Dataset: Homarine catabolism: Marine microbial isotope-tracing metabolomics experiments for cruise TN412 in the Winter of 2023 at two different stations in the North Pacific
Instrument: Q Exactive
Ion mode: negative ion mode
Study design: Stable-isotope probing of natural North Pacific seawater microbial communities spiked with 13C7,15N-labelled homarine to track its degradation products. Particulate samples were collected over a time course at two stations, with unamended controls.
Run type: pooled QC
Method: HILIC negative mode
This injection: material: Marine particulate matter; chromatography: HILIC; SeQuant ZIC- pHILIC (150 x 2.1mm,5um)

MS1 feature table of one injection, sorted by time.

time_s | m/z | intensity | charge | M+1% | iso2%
1159 | 78.918 | 2.0e4 | - | - | -
1160 | 132.056 | 1.4e5 | - | - | -
1160 | 105.045 | 7.7e4 | - | - | -
1160 | 130.040 | 5.8e4 | - | - | -
1160 | 121.051 | 5.8e4 | - | - | -
1160 | 134.035 | 5.4e4 | - | - | -
1160 | 133.051 | 4.6e4 | - | - | -
1160 | 131.035 | 4.6e4 | - | - | -
1160 | 61.004 | 4.5e4 | - | - | -
1160 | 157.051 | 4.3e4 | - | - | -
1160 | 95.024 | 3.8e4 | - | - | -
1160 | 93.017 | 3.7e4 | - | - | -
1161 | 142.962 | 4.7e4 | - | - | -
1161 | 72.008 | 3.1e4 | - | - | -
1162 | 256.236 | 4.5e4 | - | - | -
1162 | 157.011 | 3.5e4 | - | - | -
1162 | 112.985 | 2.3e4 | - | - | -
1163 | 61.001 | 1.8e5 | - | - | -
1163 | 173.104 | 6.5e4 | - | - | -
1163 | 134.960 | 4.1e4 | - | - | -
1163 | 141.966 | 3.1e4 | - | - | -
1163 | 118.926 | 2.9e4 | - | - | -
1163 | 226.915 | 2.3e4 | - | - | -
1164 | 212.876 | 3.8e4 | - | - | -
1164 | 212.017 | 3.7e4 | - | - | -
1165 | 83.024 | 2.1e5 | - | - | -
1165 | 109.040 | 1.8e5 | - | - | -
1165 | 107.035 | 1.8e5 | - | - | -
1165 | 91.029 | 1.6e5 | - | - | -
1165 | 145.051 | 8.0e4 | - | - | -
1165 | 136.051 | 7.1e4 | - | - | -
1165 | 82.029 | 7.1e4 | - | - | -
1165 | 122.035 | 6.2e4 | - | - | -
1165 | 82.040 | 4.6e4 | - | - | -
1165 | 283.629 | 3.5e4 | - | - | -
1166 | 115.003 | 2.6e4 | - | - | -
1167 | 191.975 | 4.6e4 | - | - | -
1167 | 250.948 | 3.4e4 | - | - | -
1167 | 192.972 | 3.3e4 | - | - | -
1167 | 272.924 | 3.0e4 | - | - | -
1167 | 168.960 | 2.4e4 | - | - | -
1167 | 133.984 | 1.0e5 | - | - | -
1167 | 116.959 | 3.2e4 | - | - | -
1168 | 194.952 | 2.4e4 | - | - | -
1169 | 141.001 | 8.7e4 | - | - | -
1169 | 337.906 | 4.7e4 | - | - | -
1169 | 188.939 | 3.3e4 | - | - | -
1170 | 134.972 | 3.3e4 | - | - | -
1171 | 146.024 | 4.1e4 | - | - | -
1171 | 186.933 | 3.4e4 | - | - | -
1171 | 206.937 | 2.6e4 | - | - | -
1172 | 107.035 | 1.6e5 | - | - | -
1172 | 92.024 | 1.0e5 | - | - | -
1172 | 122.035 | 8.4e4 | - | - | -
1172 | 82.029 | 6.9e4 | - | - | -
1172 | 163.062 | 6.5e4 | - | - | -
1172 | 81.045 | 6.2e4 | - | - | -
1172 | 82.040 | 6.0e4 | - | - | -
1172 | 148.051 | 5.7e4 | - | - | -
1172 | 107.024 | 4.9e4 | - | - | -
1172 | 105.045 | 4.2e4 | - | - | -
1172 | 71.013 | 4.1e4 | - | - | -
1172 | 98.966 | 3.2e4 | - | - | -
1172 | 174.965 | 3.1e4 | - | - | -
1172 | 90.009 | 2.6e4 | - | - | -
1173 | 148.112 | 5.0e4 | - | - | -
1173 | 112.984 | 3.0e4 | - | - | -
1175 | 214.080 | 1.4e5 | - | - | -
1175 | 110.035 | 3.4e4 | - | - | -
1175 | 114.019 | 2.8e4 | - | - | -
1176 | 61.027 | 5.9e4 | - | - | -
1176 | 212.132 | 3.8e4 | - | - | -
1176 | 150.959 | 3.2e4 | - | - | -
1177 | 152.917 | 4.2e4 | - | - | -
1177 | 166.957 | 3.1e4 | - | - | -
1178 | 100.985 | 9.7e4 | - | - | -
1179 | 91.029 | 1.2e5 | - | - | -
1179 | 72.008 | 3.3e4 | - | - | -
1180 | 109.040 | 1.9e5 | - | - | -
1180 | 68.013 | 1.0e5 | - | - | -
1180 | 182.955 | 4.1e4 | - | - | -
1180 | 191.975 | 3.9e4 | - | - | -
1180 | 115.003 | 2.9e4 | - | - | -
1180 | 116.959 | 2.7e4 | - | - | -
1180 | 116.079 | 2.0e4 | - | - | -
1181 | 96.008 | 2.6e4 | - | - | -
1181 | 264.928 | 2.6e4 | - | - | -
1182 | 133.032 | 2.8e4 | - | - | -
1184 | 203.929 | 3.8e4 | - | - | -
1185 | 141.965 | 4.1e4 | - | - | -
1185 | 260.874 | 2.4e4 | - | - | -
1185 | 194.930 | 3.5e4 | - | - | -
1185 | 99.044 | 3.3e4 | - | - | -
1185 | 98.955 | 2.6e4 | - | - | -
1186 | 272.924 | 3.0e4 | - | - | -
1187 | 337.907 | 3.8e4 | - | - | -
1188 | 158.925 | 5.1e4 | - | - | -
1188 | 182.955 | 3.5e4 | - | - | -
1188 | 118.926 | 3.5e4 | - | - | -
1190 | 157.011 | 4.1e4 | - | - | -
1190 | 174.965 | 2.4e4 | - | - | -
1190 | 115.003 | 2.1e4 | - | - | -
1191 | 83.024 | 2.5e5 | - | - | -
1191 | 107.035 | 2.2e5 | - | - | -
1191 | 91.029 | 1.6e5 | - | - | -
1191 | 92.024 | 9.9e4 | - | - | -
1191 | 136.051 | 7.9e4 | - | - | -
1191 | 82.029 | 7.4e4 | - | - | -
1191 | 105.045 | 6.6e4 | - | - | -
1191 | 163.062 | 5.4e4 | - | - | -
1191 | 130.040 | 5.3e4 | - | - | -
1191 | 134.035 | 4.8e4 | - | - | -
1191 | 122.035 | 4.6e4 | - | - | -
1191 | 178.915 | 4.5e4 | - | - | -
1191 | 131.035 | 4.0e4 | - | - | -
1191 | 90.009 | 3.7e4 | - | - | -
1191 | 150.067 | 3.4e4 | - | - | -
1191 | 174.940 | 2.1e4 | - | - | -
1192 | 132.056 | 1.4e5 | - | - | -
1192 | 145.051 | 1.1e5 | - | - | -
1192 | 318.858 | 9.4e4 | - | - | -
1192 | 148.051 | 8.4e4 | - | - | -
1192 | 121.051 | 7.3e4 | - | - | -
1192 | 120.056 | 5.9e4 | - | - | -
1192 | 95.024 | 5.5e4 | - | - | -
1192 | 82.960 | 3.3e4 | - | - | -
1192 | 137.035 | 2.5e4 | - | - | -
1192 | 228.932 | 2.5e4 | - | - | -
1193 | 98.966 | 3.6e4 | - | - | -
1193 | 237.124 | 3.6e4 | - | - | -
1193 | 72.008 | 3.3e4 | - | - | -
1194 | 158.016 | 2.6e4 | - | - | -
1195 | 256.236 | 3.2e4 | - | - | -
1196 | 322.918 | 2.7e4 | - | - | -
1197 | 71.013 | 4.1e4 | - | - | -
1197 | 203.928 | 3.2e4 | - | - | -
1197 | 174.965 | 2.6e4 | - | - | -
1198 | 226.911 | 2.5e4 | - | - | -
1199 | 337.906 | 3.5e4 | - | - | -
1199 | 96.976 | 2.4e4 | - | - | -
1201 | 61.027 | 6.7e4 | - | - | -
1202 | 61.037 | 3.3e4 | - | - | -
1202 | 100.039 | 2.9e4 | - | - | -
1202 | 192.976 | 2.2e4 | - | - | -
1202 | 124.051 | 1.9e4 | - | - | -
1203 | 61.001 | 2.5e5 | - | - | -
1203 | 222.915 | 5.4e4 | - | - | -
1203 | 212.018 | 4.2e4 | - | - | -
1203 | 134.972 | 3.2e4 | - | - | -
1203 | 116.959 | 3.7e4 | - | - | -
1204 | 96.008 | 3.3e4 | - | - | -
1204 | 192.972 | 3.2e4 | - | - | -
1204 | 137.035 | 2.9e4 | - | - | -
1204 | 304.921 | 2.6e4 | - | - | -
1206 | 136.051 | 5.2e4 | - | - | -
1207 | 82.960 | 3.6e4 | - | - | -
1208 | 61.027 | 5.2e4 | - | - | -
1208 | 114.935 | 2.7e4 | - | - | -
1209 | 212.950 | 2.4e4 | - | - | -
1210 | 256.947 | 5.1e4 | - | - | -
1211 | 143.070 | 3.2e4 | - | - | -
1211 | 123.055 | 2.2e4 | - | - | -
1212 | 61.002 | 1.6e5 | - | - | -
1212 | 90.009 | 3.0e4 | - | - | -
1213 | 199.170 | 3.6e4 | - | - | -
1213 | 150.959 | 2.4e4 | - | - | -
1214 | 182.955 | 2.6e4 | - | - | -
1214 | 78.958 | 2.5e4 | - | - | -
1214 | 99.044 | 2.4e4 | - | - | -
1216 | 93.017 | 2.9e4 | - | - | -
1216 | 133.032 | 2.9e4 | - | - | -
1216 | 181.958 | 2.8e4 | - | - | -
1216 | 134.985 | 2.6e4 | - | - | -
1216 | 114.019 | 2.5e4 | - | - | -
1216 | 125.035 | 2.3e4 | - | - | -
1216 | 78.918 | 1.8e4 | - | - | -
1217 | 163.062 | 4.3e4 | - | - | -
1217 | 226.909 | 2.8e4 | - | - | -
1218 | 87.019 | 2.4e4 | - | - | -
1219 | 134.972 | 3.9e4 | - | - | -
1219 | 72.008 | 3.2e4 | - | - | -
1220 | 141.966 | 4.3e4 | - | - | -
1220 | 174.974 | 4.0e4 | - | - | -
1220 | 82.960 | 3.9e4 | - | - | -
1220 | 97.040 | 3.0e4 | - | - | -
1220 | 99.019 | 2.3e4 | - | - | -
1221 | 82.029 | 6.4e4 | - | - | -
1221 | 102.055 | 4.8e4 | - | - | -
1221 | 81.045 | 4.6e4 | - | - | -
1221 | 150.067 | 4.3e4 | - | - | -
1222 | 61.036 | 6.8e4 | - | - | -
1222 | 61.027 | 5.7e4 | - | - | -
1222 | 168.960 | 5.2e4 | - | - | -
1222 | 105.045 | 4.6e4 | - | - | -
1222 | 118.926 | 3.7e4 | - | - | -
1222 | 110.035 | 3.5e4 | - | - | -
1223 | 107.049 | 2.6e4 | - | - | -
1224 | 120.971 | 8.6e4 | - | - | -
1224 | 304.921 | 2.7e4 | - | - | -
1225 | 145.051 | 5.2e4 | - | - | -
1225 | 122.035 | 4.2e4 | - | - | -
1225 | 337.906 | 3.0e4 | - | - | -
1225 | 171.067 | 2.2e4 | - | - | -
1225 | 134.035 | 4.0e4 | - | - | -
1225 | 203.929 | 3.5e4 | - | - | -
1225 | 107.024 | 3.4e4 | - | - | -
1225 | 133.051 | 2.8e4 | - | - | -
1225 | 78.918 | 2.7e4 | - | - | -
1227 | 192.972 | 3.3e4 | - | - | -
1227 | 192.963 | 2.4e4 | - | - | -
1228 | 65.997 | 3.2e4 | - | - | -
1228 | 200.911 | 3.0e4 | - | - | -
1228 | 112.998 | 1.7e4 | - | - | -
1229 | 61.017 | 1.2e5 | - | - | -
1229 | 211.278 | 3.7e4 | - | - | -
1229 | 212.876 | 3.3e4 | - | - | -
1229 | 272.924 | 3.2e4 | - | - | -
1229 | 98.965 | 2.5e4 | - | - | -
1229 | 125.035 | 2.1e4 | - | - | -
1230 | 215.010 | 2.5e4 | - | - | -
1231 | 172.970 | 5.9e4 | - | - | -
1231 | 95.979 | 3.6e4 | - | - | -
1231 | 82.960 | 3.3e4 | - | - | -
1231 | 194.952 | 2.5e4 | - | - | -
1232 | 114.985 | 3.1e4 | - | - | -
1233 | 142.962 | 4.2e4 | - | - | -
1234 | 173.977 | 4.9e4 | - | - | -
1234 | 182.955 | 3.5e4 | - | - | -
1234 | 166.957 | 3.4e4 | - | - | -
1234 | 174.965 | 3.2e4 | - | - | -
1234 | 188.939 | 2.6e4 | - | - | -
1236 | 198.956 | 8.3e4 | - | - | -
1236 | 237.124 | 3.1e4 | - | - | -
1236 | 176.942 | 2.0e4 | - | - | -
1237 | 61.004 | 7.4e4 | - | - | -
1237 | 256.236 | 3.9e4 | - | - | -
1237 | 90.009 | 2.9e4 | - | - | -
1238 | 213.074 | 1.3e5 | - | - | -
1238 | 150.959 | 3.5e4 | - | - | -
1238 | 103.998 | 2.1e4 | - | - | -
1239 | 61.027 | 6.8e4 | - | - | -
1239 | 98.966 | 2.0e4 | - | - | -
1239 | 113.023 | 1.9e4 | - | - | -
1240 | 191.975 | 3.2e4 | - | - | -
1240 | 93.017 | 3.0e4 | - | - | -
1240 | 103.039 | 2.1e4 | - | - | -
1241 | 61.017 | 9.4e4 | - | - | -
1242 | 174.940 | 2.9e4 | - | - | -
1242 | 165.040 | 2.4e4 | - | - | -
1243 | 166.957 | 3.1e4 | - | - | -
1243 | 192.963 | 3.0e4 | - | - | -
1244 | 68.013 | 1.7e5 | - | - | -
1244 | 107.035 | 1.4e5 | - | - | -
1244 | 92.024 | 1.0e5 | - | - | -
1244 | 82.029 | 9.8e4 | - | - | -
1244 | 136.051 | 7.6e4 | - | - | -
1244 | 107.024 | 5.8e4 | - | - | -
1244 | 148.051 | 5.6e4 | - | - | -
1244 | 110.035 | 5.1e4 | - | - | -
1244 | 81.045 | 4.9e4 | - | - | -
1244 | 123.055 | 4.7e4 | - | - | -
1244 | 212.018 | 3.9e4 | - | - | -
1244 | 222.930 | 2.3e4 | - | - | -
1245 | 61.009 | 4.3e4 | - | - | -
1246 | 111.019 | 2.9e4 | - | - | -
1246 | 322.919 | 2.6e4 | - | - | -
1246 | 176.932 | 2.5e4 | - | - | -
1246 | 136.948 | 1.9e4 | - | - | -
1247 | 141.965 | 3.5e4 | - | - | -
1249 | 337.906 | 2.9e4 | - | - | -
1249 | 174.965 | 2.7e4 | - | - | -
1250 | 200.911 | 3.7e4 | - | - | -
1250 | 116.959 | 3.5e4 | - | - | -
1250 | 87.019 | 2.5e4 | - | - | -
1252 | 82.960 | 4.0e4 | - | - | -
1252 | 151.039 | 3.9e4 | - | - | -
1252 | 192.976 | 2.7e4 | - | - | -
1253 | 82.040 | 4.9e4 | - | - | -
1254 | 118.926 | 2.8e4 | - | - | -
1254 | 226.908 | 2.7e4 | - | - | -
1254 | 212.950 | 2.7e4 | - | - | -
1255 | 61.009 | 4.2e4 | - | - | -
1255 | 211.279 | 3.3e4 | - | - | -
1255 | 149.962 | 2.4e4 | - | - | -
1257 | 272.924 | 3.8e4 | - | - | -
1257 | 61.010 | 3.4e4 | - | - | -
1257 | 107.049 | 2.4e4 | - | - | -
1258 | 145.123 | 2.5e4 | - | - | -
1259 | 61.027 | 6.0e4 | - | - | -
1259 | 117.018 | 3.6e4 | - | - | -
1259 | 212.016 | 3.2e4 | - | - | -
1261 | 148.961 | 1.7e5 | - | - | -
1261 | 61.017 | 1.6e5 | - | - | -
1262 | 134.972 | 3.3e4 | - | - | -
1263 | 61.017 | 7.8e4 | - | - | -
1264 | 136.939 | 3.6e4 | - | - | -
1264 | 90.009 | 3.2e4 | - | - | -
1264 | 215.010 | 2.8e4 | - | - | -
1265 | 115.003 | 2.8e4 | - | - | -
1266 | 192.972 | 2.7e4 | - | - | -
1266 | 132.056 | 9.0e4 | - | - | -
1266 | 114.019 | 2.9e4 | - | - | -
1267 | 169.098 | 4.7e4 | - | - | -
1268 | 143.071 | 3.5e4 | - | - | -
1268 | 93.017 | 2.3e4 | - | - | -
1270 | 107.035 | 1.4e5 | - | - | -
1270 | 91.029 | 1.3e5 | - | - | -
1270 | 105.045 | 5.9e4 | - | - | -
1270 | 120.056 | 5.4e4 | - | - | -
1270 | 166.957 | 1.8e4 | - | - | -
1271 | 109.040 | 2.0e5 | - | - | -
1271 | 237.124 | 2.9e4 | - | - | -
1271 | 174.940 | 2.0e4 | - | - | -
1273 | 87.019 | 3.1e4 | - | - | -
1275 | 61.036 | 6.9e4 | - | - | -
1277 | 61.027 | 5.9e4 | - | - | -
1278 | 184.938 | 1.3e5 | - | - | -
1278 | 139.937 | 4.0e4 | - | - | -
1279 | 256.236 | 2.4e4 | - | - | -
1279 | 150.959 | 2.0e4 | - | - | -
1280 | 141.965 | 4.0e4 | - | - | -
1281 | 212.019 | 3.3e4 | - | - | -
1281 | 116.959 | 3.1e4 | - | - | -
1281 | 226.906 | 2.4e4 | - | - | -
1281 | 166.957 | 2.2e4 | - | - | -
1282 | 212.950 | 2.8e4 | - | - | -
1283 | 192.976 | 3.2e4 | - | - | -
1283 | 250.947 | 2.6e4 | - | - | -
1283 | 149.962 | 2.1e4 | - | - | -
1284 | 136.948 | 2.8e4 | - | - | -
1284 | 133.032 | 2.8e4 | - | - | -
1284 | 87.019 | 2.4e4 | - | - | -
1286 | 98.966 | 3.4e4 | - | - | -
1286 | 226.904 | 3.2e4 | - | - | -
1287 | 61.017 | 1.7e5 | - | - | -
1287 | 61.002 | 1.6e5 | - | - | -
1287 | 115.039 | 1.1e5 | - | - | -
1287 | 61.027 | 7.1e4 | - | - | -
1287 | 191.975 | 3.1e4 | - | - | -
1288 | 136.939 | 3.1e4 | - | - | -
1289 | 136.051 | 1.4e5 | - | - | -
1289 | 148.051 | 1.3e5 | - | - | -
1289 | 122.035 | 1.2e5 | - | - | -
1289 | 145.051 | 1.1e5 | - | - | -
1289 | 163.062 | 1.0e5 | - | - | -
1289 | 97.040 | 9.1e4 | - | - | -
1289 | 123.055 | 8.3e4 | - | - | -
1289 | 82.040 | 8.2e4 | - | - | -
1289 | 125.035 | 8.1e4 | - | - | -
1289 | 121.051 | 7.7e4 | - | - | -
1289 | 130.040 | 7.3e4 | - | - | -
1289 | 150.066 | 6.9e4 | - | - | -
1289 | 138.066 | 5.3e4 | - | - | -
1289 | 138.940 | 2.4e4 | - | - | -
1290 | 132.056 | 1.7e5 | - | - | -
1290 | 121.040 | 5.3e4 | - | - | -
1290 | 96.008 | 4.7e4 | - | - | -
1290 | 71.013 | 3.8e4 | - | - | -
1290 | 99.044 | 2.6e4 | - | - | -
1291 | 322.919 | 2.8e4 | - | - | -
1292 | 199.170 | 3.2e4 | - | - | -
1293 | 212.876 | 2.7e4 | - | - | -
1294 | 194.952 | 2.3e4 | - | - | -
1294 | 226.903 | 2.2e4 | - | - | -
1295 | 214.080 | 1.4e5 | - | - | -
1295 | 146.024 | 4.2e4 | - | - | -
1295 | 142.962 | 3.3e4 | - | - | -
1296 | 132.056 | 2.2e5 | - | - | -
1296 | 92.024 | 1.6e5 | - | - | -
1296 | 82.029 | 1.3e5 | - | - | -
1296 | 120.056 | 1.2e5 | - | - | -
1296 | 95.024 | 1.2e5 | - | - | -
1296 | 105.045 | 1.1e5 | - | - | -
1296 | 131.035 | 8.0e4 | - | - | -
1296 | 133.051 | 6.7e4 | - | - | -
1296 | 124.051 | 5.8e4 | - | - | -
1296 | 175.062 | 5.5e4 | - | - | -
1296 | 162.067 | 4.9e4 | - | - | -
1296 | 249.970 | 4.4e4 | - | - | -
1296 | 174.974 | 3.9e4 | - | - | -
1296 | 114.019 | 3.7e4 | - | - | -
1296 | 157.051 | 3.6e4 | - | - | -
1296 | 94.029 | 3.6e4 | - | - | -
1298 | 256.236 | 2.4e4 | - | - | -
1301 | 111.936 | 3.1e4 | - | - | -
1301 | 138.940 | 2.4e4 | - | - | -
1302 | 112.985 | 3.5e4 | - | - | -
1303 | 61.003 | 4.3e4 | - | - | -
1303 | 238.892 | 3.3e4 | - | - | -
1304 | 182.955 | 3.1e4 | - | - | -
1304 | 123.899 | 3.0e4 | - | - | -
1304 | 226.902 | 2.5e4 | - | - | -
1304 | 110.024 | 2.4e4 | - | - | -
1305 | 61.017 | 1.6e5 | - | - | -
1305 | 237.124 | 2.6e4 | - | - | -
1306 | 82.960 | 3.4e4 | - | - | -
1307 | 212.950 | 2.7e4 | - | - | -
1307 | 256.236 | 2.5e4 | - | - | -
1307 | 215.009 | 2.1e4 | - | - | -
1308 | 214.080 | 1.1e5 | - | - | -
